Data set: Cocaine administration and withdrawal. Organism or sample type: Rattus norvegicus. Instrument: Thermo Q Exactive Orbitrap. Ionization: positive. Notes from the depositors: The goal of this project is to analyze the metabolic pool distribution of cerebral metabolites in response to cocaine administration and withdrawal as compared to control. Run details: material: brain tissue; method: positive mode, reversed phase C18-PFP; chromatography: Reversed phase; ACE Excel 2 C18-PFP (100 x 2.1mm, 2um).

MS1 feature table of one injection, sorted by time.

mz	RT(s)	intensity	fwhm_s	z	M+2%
445.9	265	2.8e4	2	-	-
474.1	265	7.5e4	2	-	-
614.5	265	4.8e4	3	-	-
469.9	265	2.7e4	4	-	-
320.0	265	2.3e4	3	-	-
458.7	265	2.3e4	1	-	-
994.4	265	2.1e4	9	-	-
620.1	266	4.0e4	2	-	-
475.2	266	3.9e4	2	-	-
461.2	266	3.8e4	2	-	-
470.3	266	2.1e4	2	-	-
486.3	266	8.7e4	3	-	-
642.2	266	4.5e4	2	-	-
472.2	266	3.4e4	2	-	-
629.4	266	3.0e4	3	1	-
476.5	266	2.5e4	2	-	-
640.6	267	1.1e5	2	-	-
485.0	267	6.3e4	2	-	-
635.0	267	4.5e4	4	1	-
467.8	267	3.3e4	4	-	-
522.2	267	2.3e4	2	-	-
623.3	267	2.1e4	2	-	-
491.8	267	3.0e4	4	-	-
495.3	267	2.7e4	4	-	-
492.6	267	2.3e4	3	-	-
496.0	268	8.6e4	2	-	-
655.3	268	8.1e4	2	1	-
497.1	268	5.1e4	3	1	-
649.5	268	4.5e4	2	1	-
974.3	268	3.9e4	3	-	-
487.4	268	3.8e4	4	1	-
483.1	268	3.6e4	2	-	-
638.2	268	2.3e4	2	1	-
502.7	268	2.9e4	3	-	-
657.1	268	2.8e4	2	-	-
494.4	268	2.5e4	2	-	-
187.0	269	1.0e5	52	-	-
507.0	269	9.8e4	2	-	-
669.9	269	8.7e4	2	1	-
508.3	269	7.5e4	2	1	-
